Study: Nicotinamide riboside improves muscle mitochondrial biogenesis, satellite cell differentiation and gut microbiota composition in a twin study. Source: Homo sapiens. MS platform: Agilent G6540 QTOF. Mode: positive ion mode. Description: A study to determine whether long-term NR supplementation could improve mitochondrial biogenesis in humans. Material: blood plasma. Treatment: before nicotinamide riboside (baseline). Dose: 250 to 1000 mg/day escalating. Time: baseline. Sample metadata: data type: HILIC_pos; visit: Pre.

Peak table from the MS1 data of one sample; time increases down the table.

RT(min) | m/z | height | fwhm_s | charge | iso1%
0.11 | 112.039 | 4.8e2 | 4 | - | -
0.12 | 237.231 | 6.3e2 | 7 | - | -
0.12 | 601.470 | 5.7e2 | 18 | - | -
0.13 | 294.206 | 4.4e2 | 9 | - | -
0.13 | 629.502 | 4.0e2 | 9 | - | -
0.14 | 484.411 | 6.2e2 | 4 | - | -
0.14 | 352.322 | 5.4e2 | 9 | - | -
0.14 | 298.047 | 5.2e2 | 20 | - | -
0.14 | 172.099 | 5.0e2 | 4 | - | -
0.15 | 272.231 | 7.3e2 | 13 | - | -
0.15 | 300.201 | 6.9e2 | 7 | - | -
0.15 | 344.230 | 4.8e2 | 7 | - | -
0.15 | 313.326 | 4.5e2 | 3 | - | -
0.15 | 123.055 | 4.2e2 | 10 | - | -
0.16 | 199.127 | 9.4e2 | 10 | - | -
0.16 | 208.134 | 5.9e2 | 7 | - | -
0.16 | 305.268 | 5.3e2 | 5 | - | -
0.16 | 356.077 | 4.6e2 | 8 | - | -
0.17 | 440.377 | 5.1e2 | 7 | - | -
0.17 | 124.040 | 4.6e2 | 11 | - | -
0.17 | 208.167 | 4.5e2 | 9 | - | -
0.17 | 196.126 | 4.4e2 | 4 | - | -
0.17 | 288.251 | 4.3e2 | 7 | - | -
0.17 | 252.205 | 4.0e2 | 4 | - | -
0.18 | 243.206 | 8.5e2 | 15 | - | -
0.18 | 153.138 | 5.3e2 | 11 | - | -
0.18 | 394.163 | 4.0e2 | 3 | - | -
0.19 | 406.200 | 5.3e2 | 7 | - | -
0.19 | 323.290 | 4.1e2 | 8 | - | -
0.20 | 213.142 | 7.5e2 | 13 | - | -
0.20 | 128.070 | 4.7e2 | 4 | - | -
0.20 | 716.549 | 4.1e2 | 11 | - | -
0.21 | 182.135 | 4.5e2 | 9 | - | -
0.21 | 200.165 | 4.1e2 | 7 | - | -
0.21 | 394.315 | 3.9e2 | 6 | - | -
0.22 | 454.376 | 8.0e2 | 12 | - | -
0.22 | 382.378 | 6.5e2 | 15 | - | -
0.22 | 176.143 | 6.4e2 | 8 | - | -
0.22 | 170.128 | 5.5e2 | 7 | - | -
0.22 | 230.175 | 5.5e2 | 16 | - | -
0.22 | 211.144 | 4.4e2 | 9 | - | -
0.23 | 157.170 | 6.8e2 | 6 | - | -
0.23 | 396.347 | 4.2e2 | 4 | - | -
0.23 | 128.107 | 4.1e2 | 15 | - | -
0.24 | 234.099 | 6.8e2 | 4 | - | -
0.24 | 237.233 | 6.6e2 | 14 | - | -
0.24 | 172.957 | 5.5e2 | 13 | - | -
0.24 | 164.144 | 5.0e2 | 12 | - | -
0.24 | 174.955 | 4.1e2 | 7 | - | -
0.24 | 224.179 | 3.9e2 | 7 | - | -
0.25 | 172.170 | 5.1e2 | 9 | - | -
0.25 | 354.336 | 4.6e2 | 4 | - | -
0.26 | 242.223 | 9.0e2 | 5 | - | -
0.26 | 256.176 | 5.5e2 | 7 | - | -
0.26 | 127.086 | 4.9e2 | 13 | - | -
0.26 | 178.122 | 4.0e2 | 9 | - | -
0.27 | 541.451 | 8.4e2 | 14 | - | -
0.27 | 440.384 | 7.0e2 | 10 | - | -
0.27 | 155.117 | 5.9e2 | 15 | - | -
0.27 | 198.185 | 5.9e2 | 4 | - | -
0.27 | 251.184 | 5.3e2 | 12 | - | -
0.27 | 197.128 | 5.0e2 | 10 | - | -
0.27 | 235.132 | 4.5e2 | 9 | - | -
0.27 | 410.352 | 4.4e2 | 7 | - | -
0.27 | 393.321 | 4.3e2 | 4 | - | -
0.27 | 672.534 | 4.0e2 | 9 | - | -
0.28 | 251.155 | 6.4e2 | 7 | - | -
0.28 | 396.359 | 5.2e2 | 7 | - | -
0.28 | 182.984 | 4.9e2 | 6 | - | -
0.29 | 172.134 | 4.7e2 | 11 | - | -
0.30 | 381.338 | 9.2e2 | 9 | - | -
0.30 | 364.307 | 5.4e2 | 9 | - | -
0.30 | 352.318 | 4.8e2 | 7 | - | -
0.30 | 156.138 | 4.4e2 | 20 | - | -
0.30 | 542.430 | 3.9e2 | 2 | - | -
0.31 | 209.165 | 5.8e2 | 7 | - | -
0.31 | 227.210 | 5.5e2 | 7 | - | -
0.31 | 319.286 | 5.4e2 | 15 | - | -
0.31 | 325.200 | 5.4e2 | 6 | - | -
0.31 | 484.397 | 4.8e2 | 6 | - | -
0.31 | 185.164 | 4.3e2 | 10 | - | -
0.31 | 202.179 | 3.9e2 | 8 | - | -
0.32 | 408.332 | 4.8e2 | 7 | - | -
0.32 | 141.100 | 3.8e2 | 9 | - | -
0.33 | 178.159 | 6.8e2 | 13 | - | -
0.33 | 223.217 | 5.8e2 | 20 | - | -
0.33 | 117.065 | 5.0e2 | 5 | - | -
0.33 | 245.196 | 5.0e2 | 5 | - | -
0.33 | 710.201 | 4.6e2 | 7 | - | -
0.34 | 319.283 | 6.2e2 | 4 | - | -
0.34 | 283.174 | 5.4e2 | 7 | - | -
0.34 | 680.508 | 4.2e2 | 8 | - | -
0.35 | 195.146 | 9.7e2 | 9 | - | -
0.35 | 218.078 | 7.7e2 | 9 | - | -
0.35 | 234.099 | 4.3e2 | 4 | - | -
0.35 | 211.144 | 4.3e2 | 4 | - | -
0.35 | 174.127 | 4.2e2 | 7 | - | -
0.36 | 266.223 | 1.0e3 | 16 | - | -
0.36 | 289.292 | 5.4e2 | 12 | - | -
0.36 | 422.352 | 4.5e2 | 6 | - | -
0.37 | 125.089 | 7.8e2 | 6 | - | -
0.37 | 277.199 | 6.0e2 | 4 | - | -
0.37 | 228.229 | 4.7e2 | 6 | - | -
0.38 | 169.132 | 5.7e2 | 9 | - | -
0.38 | 498.401 | 4.5e2 | 3 | - | -
0.39 | 227.174 | 1.7e3 | 4 | - | -
0.39 | 199.128 | 7.9e2 | 6 | - | -
0.39 | 195.185 | 7.5e2 | 13 | - | -
0.39 | 181.170 | 6.2e2 | 4 | - | -
0.39 | 703.537 | 4.8e2 | 2 | - | -
0.39 | 186.123 | 4.7e2 | 4 | - | -
0.39 | 226.121 | 4.4e2 | 7 | - | -
0.40 | 206.191 | 5.7e2 | 7 | - | -
0.40 | 364.141 | 3.9e2 | 4 | - | -
0.41 | 64.016 | 6.0e2 | 7 | - | -
0.42 | 530.427 | 1.6e3 | 3 | - | -
0.43 | 419.315 | 1.8e3 | 5 | - | -
0.44 | 574.339 | 2.4e3 | 3 | - | -
0.44 | 427.357 | 1.5e3 | 3 | - | -
0.46 | 333.300 | 2.2e3 | 7 | - | -
0.46 | 245.111 | 2.0e3 | 2 | - | -
0.46 | 337.143 | 1.2e3 | 4 | - | -
0.47 | 439.380 | 2.4e3 | 13 | - | -
0.47 | 600.319 | 1.8e3 | 4 | - | -
0.47 | 443.346 | 1.8e3 | 4 | - | -
0.47 | 351.328 | 1.8e3 | 4 | - | -
0.47 | 378.325 | 1.6e3 | 7 | - | -
0.47 | 408.225 | 1.4e3 | 4 | - | -
0.48 | 293.211 | 2.1e3 | 3 | - | -
0.48 | 150.127 | 1.6e3 | 11 | - | -
0.48 | 628.502 | 1.6e3 | 5 | - | -
0.48 | 462.324 | 1.1e3 | 6 | - | -
0.49 | 311.223 | 2.0e3 | 5 | - | -
0.49 | 644.494 | 1.8e3 | 7 | - | -
0.49 | 680.336 | 1.2e3 | 4 | - | -
0.50 | 752.376 | 2.1e3 | 6 | - | -
0.50 | 578.284 | 1.5e3 | 4 | - | -
0.51 | 567.261 | 2.1e3 | 2 | - | -
0.51 | 882.433 | 2.0e3 | 4 | - | -
0.51 | 810.410 | 1.8e3 | 3 | - | -
0.51 | 590.309 | 1.8e3 | 4 | - | -
0.51 | 638.334 | 1.5e3 | 5 | - | -
0.51 | 566.281 | 1.2e3 | 2 | - | -
0.51 | 203.064 | 1.2e3 | 10 | - | -
0.51 | 708.347 | 1.1e3 | 3 | - | -
0.52 | 397.310 | 2.4e3 | 2 | - | -
0.52 | 940.473 | 1.8e3 | 3 | - | -
0.52 | 206.190 | 1.1e3 | 4 | - | -
0.52 | 494.261 | 9.4e2 | 3 | - | -
0.52 | 285.300 | 7.7e2 | 7 | - | -
0.52 | 710.205 | 7.7e2 | 9 | - | -
0.52 | 262.253 | 7.1e2 | 10 | - | -
0.53 | 884.447 | 2.0e3 | 5 | 1 | 44
0.53 | 666.334 | 2.0e3 | 3 | 1 | 44
0.53 | 561.290 | 2.0e3 | 2 | - | -
0.53 | 153.128 | 1.9e3 | 2 | - | -
0.53 | 530.282 | 1.8e3 | 7 | - | -
0.53 | 768.399 | 1.6e3 | 2 | - | -
0.53 | 840.420 | 1.6e3 | 4 | - | -
0.53 | 754.385 | 1.5e3 | 6 | - | -
0.53 | 284.331 | 1.5e3 | 2 | - | -
0.53 | 1070.536 | 1.5e3 | 3 | - | -
0.53 | 1012.497 | 1.4e3 | 5 | - | -
0.53 | 487.341 | 1.3e3 | 4 | - | -
0.53 | 181.133 | 1.3e3 | 11 | - | -
0.53 | 766.385 | 1.2e3 | 3 | - | -
0.53 | 285.125 | 1.2e3 | 3 | - | -
0.53 | 896.448 | 1.2e3 | 2 | 1 | 67
0.53 | 968.473 | 1.2e3 | 2 | - | -
0.53 | 417.220 | 9.5e2 | 6 | - | -
0.53 | 938.458 | 7.7e2 | 4 | - | -
0.53 | 1186.586 | 7.2e2 | 6 | - | -
0.53 | 782.386 | 6.9e2 | 3 | - | -
0.54 | 331.226 | 2.2e3 | 2 | - | -
0.54 | 796.395 | 2.1e3 | 4 | 1 | 47
0.54 | 898.461 | 2.0e3 | 3 | - | -
0.54 | 111.117 | 2.0e3 | 4 | - | -
0.54 | 691.349 | 1.4e3 | 2 | - | -
0.54 | 1200.598 | 1.2e3 | 2 | 1 | 69
0.54 | 148.112 | 1.2e3 | 12 | - | -
0.54 | 739.374 | 6.4e2 | 4 | - | -
0.54 | 237.230 | 5.6e2 | 5 | - | -
0.55 | 1028.525 | 2.1e3 | 3 | 1 | 46
0.55 | 475.217 | 2.1e3 | 2 | - | -
0.55 | 212.144 | 1.9e3 | 12 | - | -
0.55 | 582.276 | 1.9e3 | 2 | - | -
0.55 | 447.311 | 1.8e3 | 6 | - | -
0.55 | 599.251 | 1.8e3 | 4 | - | -
0.55 | 970.485 | 1.5e3 | 4 | 1 | 56
0.55 | 926.459 | 1.4e3 | 5 | 1 | 65
0.55 | 1014.508 | 1.4e3 | 5 | - | -
0.55 | 128.108 | 1.4e3 | 4 | - | -
0.55 | 678.331 | 1.2e3 | 6 | - | -
0.55 | 1026.510 | 1.1e3 | 3 | - | -
0.55 | 883.443 | 9.1e2 | 4 | - | -
0.55 | 178.087 | 8.8e2 | 2 | - | -
0.55 | 248.960 | 8.7e2 | 4 | - | -
0.55 | 1098.532 | 8.3e2 | 2 | - | -
0.55 | 824.402 | 8.0e2 | 3 | - | -
0.55 | 724.371 | 7.6e2 | 2 | - | -
0.55 | 234.222 | 7.5e2 | 10 | - | -
0.55 | 256.264 | 6.7e2 | 7 | - | -
0.55 | 1316.649 | 6.1e2 | 4 | - | -
0.55 | 1114.559 | 5.8e2 | 6 | - | -
0.56 | 856.448 | 1.7e3 | 2 | - | -
0.56 | 1144.574 | 1.3e3 | 2 | - | -
0.56 | 1158.588 | 1.3e3 | 4 | - | -
0.56 | 1100.547 | 1.3e3 | 4 | - | -
0.56 | 408.331 | 1.1e3 | 3 | - | -
0.56 | 137.115 | 1.1e3 | 10 | - | -
0.56 | 854.435 | 1.0e3 | 3 | - | -
0.56 | 1142.560 | 9.9e2 | 4 | - | -
0.56 | 329.218 | 7.2e2 | 4 | - | -
0.56 | 956.469 | 6.7e2 | 4 | - | -
0.56 | 615.486 | 6.3e2 | 9 | - | -
0.57 | 172.133 | 2.0e3 | 6 | - | -
0.57 | 319.130 | 1.8e3 | 2 | - | -
0.57 | 239.081 | 1.3e3 | 2 | - | -
0.57 | 1288.656 | 1.2e3 | 3 | 1 | 56
0.57 | 1274.635 | 8.1e2 | 4 | - | -
0.57 | 351.330 | 7.9e2 | 8 | - | -
0.57 | 868.429 | 6.9e2 | 5 | - | -
0.57 | 984.500 | 6.3e2 | 6 | - | -
0.58 | 500.271 | 1.2e3 | 2 | - | -
0.58 | 180.102 | 1.1e3 | 3 | - | -
0.58 | 305.185 | 8.5e2 | 4 | - | -
0.58 | 316.322 | 8.2e2 | 6 | - | -
0.58 | 1230.612 | 7.4e2 | 3 | - | -
0.58 | 164.143 | 6.6e2 | 9 | - | -
0.59 | 97.064 | 1.5e3 | 3 | - | -
0.59 | 532.296 | 1.5e3 | 2 | - | -
0.59 | 237.125 | 1.3e3 | 2 | - | -
0.59 | 356.191 | 1.1e3 | 2 | - | -
0.59 | 1116.577 | 1.1e3 | 2 | - | -
0.59 | 928.473 | 7.8e2 | 5 | - | -
0.59 | 213.143 | 7.8e2 | 6 | - | -
0.59 | 237.233 | 7.7e2 | 6 | - | -
0.59 | 738.364 | 6.0e2 | 3 | - | -
0.59 | 862.434 | 5.3e2 | 5 | - | -
0.60 | 325.086 | 2.3e3 | 2 | - | -
0.60 | 162.127 | 1.2e3 | 11 | - | -
0.60 | 453.397 | 9.9e2 | 8 | - | -
0.60 | 358.093 | 6.9e2 | 6 | - | -
0.60 | 553.369 | 6.3e2 | 5 | - | -
0.60 | 309.297 | 5.9e2 | 6 | - | -
0.60 | 462.320 | 5.7e2 | 6 | - | -
0.61 | 393.174 | 1.9e3 | 2 | - | -
0.61 | 139.123 | 1.7e3 | 12 | - | -
0.61 | 615.246 | 1.4e3 | 4 | - | -
0.61 | 391.341 | 1.0e3 | 10 | - | -
0.61 | 195.186 | 9.8e2 | 5 | - | -
0.61 | 285.124 | 8.0e2 | 2 | - | -
0.61 | 934.473 | 6.6e2 | 2 | - | -
0.61 | 914.466 | 4.7e2 | 4 | - | -
0.61 | 1232.615 | 4.7e2 | 4 | - | -
0.61 | 236.199 | 4.2e2 | 4 | - | -
0.62 | 364.343 | 2.1e3 | 7 | - | -
0.62 | 182.190 | 1.8e3 | 3 | - | -
0.62 | 397.191 | 1.4e3 | 2 | - | -
0.62 | 391.283 | 1.2e3 | 3 | - | -
0.62 | 402.358 | 1.1e3 | 3 | - | -
0.62 | 182.154 | 9.4e2 | 7 | - | -
0.62 | 431.385 | 8.1e2 | 6 | - | -
0.62 | 181.170 | 6.3e2 | 4 | - | -
0.62 | 372.272 | 5.9e2 | 4 | - | -
0.62 | 257.220 | 5.8e2 | 6 | - | -
0.62 | 436.220 | 5.7e2 | 4 | - | -
0.63 | 105.953 | 1.8e3 | 4 | - | -
0.63 | 589.302 | 1.8e3 | 3 | - | -
0.63 | 434.208 | 1.4e3 | 3 | - | -
0.63 | 537.535 | 1.3e3 | 11 | - | -
0.63 | 114.055 | 1.2e3 | 10 | - | -
0.63 | 152.071 | 9.4e2 | 4 | - | -
0.63 | 195.149 | 9.1e2 | 7 | - | -
0.63 | 687.226 | 8.3e2 | 4 | - | -
0.63 | 202.180 | 5.3e2 | 4 | - | -
0.64 | 647.236 | 1.4e3 | 5 | 1 | 48
0.64 | 707.489 | 1.2e3 | 2 | - | -
0.64 | 122.055 | 8.8e2 | 6 | - | -
0.64 | 369.348 | 8.4e2 | 3 | - | -
0.64 | 154.086 | 8.2e2 | 4 | - | -
0.64 | 168.175 | 6.6e2 | 4 | - | -
0.64 | 601.470 | 5.0e2 | 6 | - | -
0.65 | 169.098 | 1.9e3 | 2 | - | -
0.65 | 900.681 | 1.6e3 | 2 | - | -
0.65 | 178.159 | 1.4e3 | 4 | - | -
0.65 | 902.698 | 1.4e3 | 2 | - | -
0.65 | 226.159 | 1.3e3 | 5 | - | -
0.65 | 226.216 | 1.3e3 | 2 | - | -
0.65 | 649.249 | 1.2e3 | 3 | - | -
0.65 | 323.197 | 9.3e2 | 3 | - | -
0.65 | 285.296 | 8.6e2 | 6 | - | -
0.65 | 385.350 | 7.1e2 | 7 | - | -
0.65 | 213.196 | 6.7e2 | 3 | - | -
0.65 | 410.350 | 4.3e2 | 4 | - | -
0.66 | 688.522 | 4.7e2 | 7 | - | -
0.68 | 454.387 | 1.7e3 | 2 | - | -
0.69 | 448.339 | 1.1e3 | 4 | - | -
0.70 | 719.571 | 2.2e3 | 4 | - | -
0.70 | 496.341 | 8.8e2 | 2 | - | -
0.71 | 432.280 | 2.3e3 | 2 | - | -
0.71 | 422.328 | 1.7e3 | 2 | - | -
0.71 | 690.540 | 1.7e3 | 2 | - | -
0.71 | 476.306 | 1.6e3 | 2 | - | -
0.71 | 388.255 | 1.5e3 | 3 | - | -
0.71 | 166.062 | 1.3e3 | 2 | - | -
0.71 | 133.086 | 1.0e3 | 2 | - | -
0.72 | 126.091 | 2.2e3 | 2 | - | -
0.72 | 1583.145 | 8.4e2 | 5 | - | -
0.73 | 826.596 | 2.4e3 | 4 | 1 | 48
0.73 | 823.573 | 2.2e3 | 2 | - | -
0.73 | 1511.117 | 2.0e3 | 4 | - | -
0.73 | 316.213 | 1.9e3 | 2 | - | -
0.73 | 1483.091 | 1.2e3 | 2 | 1 | 93
0.73 | 301.074 | 1.1e3 | 4 | - | -
0.73 | 196.170 | 1.1e3 | 6 | - | -
0.73 | 89.060 | 1.0e3 | 5 | - | -
0.73 | 823.633 | 1.0e3 | 4 | 1 | 62
0.73 | 255.068 | 1.0e3 | 6 | - | -
0.73 | 738.543 | 9.6e2 | 2 | - | -
0.73 | 848.643 | 6.5e2 | 7 | - | -
0.74 | 802.593 | 2.3e3 | 4 | - | -
0.74 | 581.239 | 2.2e3 | 3 | - | -
0.74 | 172.133 | 2.0e3 | 2 | - | -
0.74 | 584.261 | 1.9e3 | 2 | - | -
0.74 | 206.139 | 1.4e3 | 3 | - | -
0.74 | 801.589 | 1.4e3 | 4 | - | -
0.74 | 820.525 | 1.4e3 | 9 | 1 | 47
0.74 | 182.153 | 1.2e3 | 4 | - | -
0.74 | 1576.143 | 9.7e2 | 3 | - | -
0.74 | 825.577 | 7.6e2 | 5 | - | -
0.74 | 484.409 | 5.5e2 | 7 | - | -
0.75 | 142.159 | 2.4e3 | 2 | - | -
0.75 | 1551.128 | 1.9e3 | 5 | - | -
0.75 | 1548.133 | 1.9e3 | 4 | - | -
0.75 | 816.592 | 1.3e3 | 5 | - | -
0.75 | 239.148 | 8.8e2 | 15 | - | -
0.75 | 408.328 | 5.4e2 | 5 | - | -
0.76 | 300.290 | 1.8e3 | 2 | - | -
0.76 | 791.575 | 1.7e3 | 7 | - | -
0.76 | 700.526 | 1.6e3 | 4 | - | -
0.76 | 1498.082 | 1.2e3 | 2 | 1 | 64
0.76 | 123.117 | 1.1e3 | 3 | - | -
0.76 | 239.150 | 9.6e2 | 8 | - | -
0.76 | 702.538 | 8.6e2 | 13 | - | -
0.76 | 322.283 | 8.2e2 | 6 | - | -
0.76 | 846.537 | 6.0e2 | 9 | - | -
0.77 | 738.507 | 2.1e3 | 3 | 1 | 48
0.77 | 226.159 | 1.4e3 | 27 | - | -
0.77 | 150.127 | 1.0e3 | 9 | - | -
0.77 | 516.416 | 8.9e2 | 13 | - | -
0.77 | 385.306 | 7.6e2 | 6 | - | -
0.77 | 373.312 | 6.6e2 | 4 | - | -
0.77 | 615.487 | 6.4e2 | 20 | - | -
0.77 | 848.559 | 6.2e2 | 7 | - | -
0.77 | 538.538 | 5.8e2 | 16 | - | -
0.77 | 181.171 | 5.0e2 | 11 | - | -
0.78 | 380.337 | 2.1e3 | 43 | - | -
0.78 | 749.541 | 1.7e3 | 5 | - | -
0.78 | 719.557 | 6.8e2 | 3 | - | -
0.78 | 823.550 | 6.6e2 | 6 | - | -
0.78 | 299.140 | 6.1e2 | 4 | - | -
0.78 | 541.451 | 5.3e2 | 5 | - | -
0.79 | 125.107 | 2.2e3 | 18 | - | -
0.79 | 192.138 | 1.9e3 | 6 | - | -
0.79 | 139.051 | 1.2e3 | 3 | - | -
0.79 | 114.055 | 9.8e2 | 20 | - | -
0.79 | 170.154 | 8.0e2 | 8 | - | -
0.79 | 234.222 | 7.6e2 | 11 | - | -
0.79 | 391.285 | 6.4e2 | 5 | - | -
0.79 | 157.134 | 5.9e2 | 4 | - | -
0.79 | 210.135 | 5.7e2 | 5 | - | -
0.79 | 159.157 | 5.5e2 | 7 | - | -
0.80 | 212.145 | 1.7e3 | 14 | - | -
0.80 | 409.371 | 9.7e2 | 8 | - | -
0.80 | 272.256 | 9.5e2 | 4 | - | -
0.80 | 649.250 | 6.4e2 | 9 | - | -
0.80 | 836.539 | 6.3e2 | 4 | - | -
0.80 | 385.351 | 4.9e2 | 7 | - | -
0.81 | 515.413 | 1.9e3 | 13 | - | -
0.81 | 532.439 | 1.7e3 | 18 | 1 | 45
0.81 | 556.442 | 1.6e3 | 42 | - | -
0.81 | 425.365 | 9.7e2 | 12 | - | -
0.81 | 331.259 | 9.4e2 | 3 | - | -
0.81 | 714.505 | 6.4e2 | 2 | - | -
0.81 | 213.196 | 5.6e2 | 10 | - | -
0.81 | 688.521 | 4.7e2 | 11 | - | -
0.81 | 298.098 | 4.1e2 | 2 | - | -
0.81 | 337.324 | 3.9e2 | 6 | - | -
0.82 | 143.118 | 1.0e3 | 20 | - | -
0.82 | 186.185 | 7.3e2 | 5 | - | -
0.82 | 131.162 | 5.7e2 | 5 | - | -
0.82 | 195.185 | 5.4e2 | 18 | - | -
0.82 | 200.165 | 5.2e2 | 7 | - | -
0.83 | 132.102 | 1.8e3 | 39 | - | -
0.83 | 386.290 | 1.7e3 | 4 | - | -
0.83 | 257.174 | 1.2e3 | 3 | - | -
0.83 | 351.328 | 1.0e3 | 8 | - | -
0.83 | 257.222 | 7.9e2 | 15 | - | -
0.83 | 128.071 | 6.5e2 | 7 | - | -
